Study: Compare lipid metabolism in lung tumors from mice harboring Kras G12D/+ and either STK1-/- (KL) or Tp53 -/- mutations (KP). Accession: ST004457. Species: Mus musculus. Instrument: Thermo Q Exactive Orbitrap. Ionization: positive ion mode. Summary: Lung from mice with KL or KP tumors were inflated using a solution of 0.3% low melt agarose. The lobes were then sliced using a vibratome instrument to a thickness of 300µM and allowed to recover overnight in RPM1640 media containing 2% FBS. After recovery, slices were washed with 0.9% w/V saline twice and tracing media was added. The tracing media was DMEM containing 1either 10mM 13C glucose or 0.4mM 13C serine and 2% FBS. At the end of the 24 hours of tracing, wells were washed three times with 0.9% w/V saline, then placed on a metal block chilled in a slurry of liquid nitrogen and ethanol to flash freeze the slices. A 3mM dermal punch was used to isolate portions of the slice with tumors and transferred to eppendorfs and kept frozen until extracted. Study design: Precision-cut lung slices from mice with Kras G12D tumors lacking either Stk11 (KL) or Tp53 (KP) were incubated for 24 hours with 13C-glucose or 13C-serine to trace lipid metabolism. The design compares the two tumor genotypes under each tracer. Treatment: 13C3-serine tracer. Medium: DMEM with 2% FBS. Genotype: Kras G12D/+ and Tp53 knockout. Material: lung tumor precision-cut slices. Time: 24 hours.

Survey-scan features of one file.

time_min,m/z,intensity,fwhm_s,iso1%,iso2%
8.10,1026.612,6.8e5,4,67,35
8.11,669.331,2.0e6,5,40,8
8.11,686.358,1.5e6,5,35,7
8.11,994.594,1.0e6,5,65,21
8.11,684.397,8.2e5,13,-,-
8.12,697.362,3.0e6,5,37,8
8.12,1290.631,1.8e6,4,83,29
8.12,561.499,1.2e6,9,37,8
8.12,1295.586,6.8e5,4,78,29
8.13,696.354,2.1e6,6,-,-
8.14,675.261,9.4e5,6,43,7
8.14,678.471,7.4e5,9,-,-
8.16,595.505,2.1e6,8,36,7
8.16,617.487,8.3e5,7,35,10
8.18,504.307,1.7e6,5,27,7
8.19,622.409,2.1e6,6,38,7
8.21,597.485,8.7e5,6,38,-
8.24,690.640,2.3e6,7,47,11
8.28,580.361,9.0e5,6,33,10
8.29,642.515,7.0e5,6,38,7
8.31,707.666,5.4e6,8,49,11
8.31,1047.735,2.3e6,4,53,22
8.31,562.327,1.2e6,7,28,8
8.35,733.607,1.4e6,5,44,8
8.36,715.583,1.5e6,4,43,13
8.39,598.489,7.4e5,5,-,-
8.40,703.539,6.6e5,8,44,13
8.41,963.642,7.0e6,5,58,23
8.41,504.307,4.8e6,7,28,8
8.41,985.624,2.0e6,5,54,22
8.41,633.482,1.1e6,6,37,-
8.42,611.500,2.0e6,5,40,-
8.42,523.325,2.5e6,6,29,5
8.42,680.450,1.1e6,5,38,9
8.42,504.405,9.7e5,6,35,6
8.42,526.288,7.6e5,10,26,8
8.44,669.332,1.5e6,5,33,8
8.47,683.544,8.2e5,4,42,12
8.48,554.463,7.1e5,5,31,8
8.49,550.388,1.7e6,6,30,5
8.52,721.487,7.3e5,6,40,13
8.53,633.482,1.1e6,5,36,10
8.53,716.532,8.9e5,6,43,10
8.56,543.419,2.7e6,5,29,5
8.60,678.471,1.5e6,16,39,-
8.61,570.401,7.1e5,5,32,5
8.73,673.590,4.2e6,7,49,12
8.73,563.515,1.2e6,6,36,7
8.73,603.508,9.4e5,5,38,11
8.74,905.758,7.2e5,6,61,24
8.76,527.479,1.1e6,5,34,8
8.76,830.555,7.6e5,7,48,13
8.78,530.358,1.1e6,5,29,-
8.79,508.377,5.0e6,6,30,4
8.79,565.400,3.7e6,6,29,5
8.79,542.412,7.5e5,5,-,-
8.80,538.387,1.4e6,5,27,4
8.81,508.412,7.7e5,5,31,-
8.81,628.195,6.9e5,5,55,34
8.82,669.638,7.7e5,28,-,-
8.83,510.392,2.8e6,6,32,4
8.83,751.620,7.9e5,19,47,-
8.86,668.635,1.5e6,28,-,-
8.88,501.371,2.6e6,6,31,5
8.88,523.353,1.1e6,5,23,-
8.96,851.647,9.5e5,5,47,28
8.97,629.509,7.3e6,5,36,8
8.97,595.504,1.9e6,6,40,8
8.97,612.504,1.1e6,5,46,22
8.98,587.475,4.9e6,5,38,8
8.98,611.498,1.7e6,6,-,-
8.98,828.538,1.0e6,12,39,-
8.99,845.568,8.1e5,5,61,28
8.99,773.602,7.5e5,9,59,-
8.99,869.612,6.6e5,5,57,21
9.08,673.590,8.0e5,6,44,12
9.09,925.521,9.0e5,5,50,15
9.14,655.585,1.9e6,4,38,8
9.17,760.516,1.2e6,4,48,-
9.18,755.560,1.8e6,5,49,9
9.18,738.533,1.1e6,5,44,11
9.18,789.668,6.6e5,5,56,16
9.22,1123.852,1.0e6,4,69,24
9.24,812.543,6.9e5,32,52,-
9.25,552.402,3.5e6,4,31,6
9.25,532.435,9.6e5,6,30,-
9.28,601.491,3.8e6,6,40,8
9.28,790.559,2.8e6,17,48,-
9.28,635.497,2.6e6,5,39,8
9.29,595.504,1.5e6,7,36,12
9.30,621.481,7.5e5,4,37,-
9.32,948.330,1.3e6,5,44,16
9.32,862.625,7.4e5,6,56,32
9.38,657.235,1.7e6,6,27,7
9.38,905.478,6.9e5,5,89,-
9.40,578.418,6.9e5,6,35,-
9.41,598.432,1.2e6,6,36,6
9.44,695.630,2.4e6,5,48,11
9.45,775.617,1.3e6,26,50,-
9.45,960.911,1.0e6,6,66,27
9.49,772.549,7.1e5,6,52,-
9.51,595.505,3.6e6,5,37,7
9.51,788.544,3.6e6,12,42,-
9.51,635.497,2.1e6,5,41,8
9.52,753.635,1.0e6,21,49,-
9.53,508.436,4.3e6,6,33,6
9.55,702.214,8.1e5,5,59,37
9.59,592.461,7.3e5,5,37,-
9.60,925.521,1.2e6,5,47,-
9.67,604.434,1.4e6,5,37,7
9.68,1073.924,1.8e6,5,80,30
9.68,823.658,1.3e6,4,68,20
9.74,671.645,7.9e6,4,51,11
9.74,721.646,8.0e5,6,48,-
9.78,814.560,8.9e5,35,53,-
9.78,748.549,2.8e6,6,43,-
9.80,827.709,7.5e5,4,52,17
9.82,606.476,3.7e6,5,33,6
9.82,803.543,1.5e6,4,51,15
9.82,826.617,7.6e5,4,47,16
9.84,581.525,6.6e5,8,43,-
9.86,744.517,7.7e5,7,-,-
9.89,789.547,6.7e5,10,-,-
9.91,875.789,1.7e6,48,-,-
9.91,906.760,8.8e5,47,-,-
9.92,673.589,4.5e6,44,49,12
9.92,929.757,1.0e6,51,-,-
9.92,973.725,9.0e5,49,66,-
9.96,597.520,1.2e6,5,38,7
9.99,927.536,8.7e5,6,57,-
9.99,576.466,7.0e5,5,33,-
10.01,606.449,7.7e5,6,36,-
10.03,512.197,3.0e6,6,21,5
10.03,1686.893,1.0e6,5,84,40
10.03,1664.911,8.1e5,5,90,42
10.04,827.708,2.6e6,4,50,15
10.04,832.959,2.4e6,5,91,-
10.04,860.314,1.9e6,5,36,10
10.04,1153.721,1.6e6,6,62,25
10.04,849.694,1.2e6,45,54,-
10.04,620.492,6.6e5,5,35,-
10.09,862.625,4.4e6,6,50,23
10.09,759.929,2.1e6,6,80,-
10.09,1518.853,1.9e6,5,76,43
10.09,1065.704,1.3e6,6,64,32
10.09,844.615,6.8e5,6,48,24
10.10,510.452,7.1e6,7,35,6
10.10,722.533,1.2e6,5,43,13
10.11,1540.835,1.9e6,6,92,47
10.12,790.559,1.1e6,15,44,15
10.12,670.641,7.9e5,42,-,-
10.12,580.433,2.8e6,6,31,6
10.13,521.456,3.2e6,7,35,6
10.13,747.658,7.5e5,5,47,-
10.13,710.496,7.1e5,7,39,-
10.13,725.676,6.6e5,5,37,-
10.14,715.452,7.5e5,7,44,-
10.15,739.657,8.0e5,11,57,17
10.16,694.501,3.8e6,6,38,9
10.16,774.564,2.1e6,15,50,-
10.17,761.638,1.1e6,9,57,14
10.17,776.232,8.1e5,5,69,46
10.18,645.626,1.1e6,3,36,-
10.18,933.770,7.4e5,47,-,-
10.18,538.386,7.2e5,5,31,-
10.19,962.926,2.1e6,5,70,25
10.19,905.757,1.5e6,43,-,-
10.19,908.767,9.1e5,47,-,-
10.19,566.441,8.9e5,5,34,-
10.19,1356.800,8.4e5,5,78,30
10.19,571.396,7.4e5,5,36,-
10.20,749.543,1.6e6,6,45,-
10.20,571.471,1.5e6,6,45,-
10.20,775.490,1.1e6,7,41,14
10.20,974.817,9.7e5,42,87,32
10.20,899.710,8.2e5,48,-,-
10.20,848.527,7.1e5,5,43,-
10.21,668.634,6.0e6,43,49,-
10.21,932.767,1.2e6,48,-,-
10.22,894.755,7.1e6,37,59,19
10.22,968.770,7.0e6,39,70,29
10.22,606.449,5.0e6,6,36,8
10.22,820.739,3.5e6,43,58,18
10.22,874.786,3.0e6,47,-,-
10.22,880.775,2.2e6,46,-,-
10.22,950.817,2.0e6,32,75,31
10.22,930.791,1.8e6,44,72,22
10.22,920.770,1.8e6,49,69,24
10.22,1169.715,1.5e6,5,64,26
10.22,735.624,1.5e6,11,48,-
10.22,953.827,1.3e6,37,68,34
10.22,930.760,7.3e5,48,-,-
10.22,545.456,7.2e5,4,41,-
10.22,870.754,6.7e5,45,56,-
10.23,737.640,3.3e6,7,48,6
10.23,877.796,3.2e6,47,59,18
10.23,700.571,7.7e5,6,47,-
10.24,1153.719,2.1e6,4,62,33
10.24,651.495,1.0e6,4,54,-
10.24,1175.701,7.4e5,4,64,37
